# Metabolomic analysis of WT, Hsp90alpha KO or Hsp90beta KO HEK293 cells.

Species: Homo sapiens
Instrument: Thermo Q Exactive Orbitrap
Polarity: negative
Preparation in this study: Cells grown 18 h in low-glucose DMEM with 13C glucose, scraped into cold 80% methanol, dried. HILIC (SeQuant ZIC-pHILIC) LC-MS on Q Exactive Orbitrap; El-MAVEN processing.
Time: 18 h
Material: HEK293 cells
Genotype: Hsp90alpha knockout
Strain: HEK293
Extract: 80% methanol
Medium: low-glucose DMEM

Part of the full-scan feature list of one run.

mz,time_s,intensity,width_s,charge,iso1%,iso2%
111.009,890,6.8e5,34,-,-,-
119.035,894,6.6e6,147,-,-,-
89.025,895,2.7e6,6,-,-,-
345.009,895,2.4e6,29,-,-,-
338.989,895,2.0e6,27,1,8,6
341.999,895,1.0e6,28,1,10,16
128.035,897,4.6e6,9,-,-,-
129.019,897,7.2e5,28,-,-,-
173.009,898,1.3e6,15,1,11,-
87.009,898,7.5e5,271,-,-,-
175.016,898,5.8e5,15,1,12,9
112.986,899,1.6e6,10,-,-,-
96.970,900,3.3e6,17,-,-,-
145.098,902,3.9e6,5,-,-,-
115.040,903,8.1e5,232,-,-,-
89.024,907,2.9e6,32,-,-,-
96.970,908,3.2e6,32,-,-,-
194.946,911,1.2e6,100,-,-,-
145.098,912,8.3e6,13,1,7,-
216.928,912,5.7e5,34,-,-,-
138.020,913,3.9e6,15,-,-,-
422.088,914,1.9e6,14,1,19,10
128.035,921,4.3e6,5,-,-,-
177.040,921,1.8e6,16,-,-,-
112.986,922,1.6e6,118,-,-,-
173.104,924,1.8e6,6,-,-,-
521.983,928,1.4e6,19,1,15,24
527.000,928,5.7e5,20,1,13,6
177.040,933,1.8e6,23,-,-,-
173.104,936,6.6e6,10,-,-,-
138.020,936,3.8e6,16,-,-,-
271.081,940,6.1e5,23,1,7,-
174.108,940,4.8e5,22,1,7,-
131.083,940,4.7e5,22,-,-,-
89.024,948,2.6e6,15,-,-,-
177.040,950,1.7e6,14,-,-,-
138.020,951,3.9e6,18,-,-,-
128.035,952,4.2e6,17,-,-,-
579.030,954,1.4e6,17,1,19,10
585.050,955,5.9e5,17,1,16,20
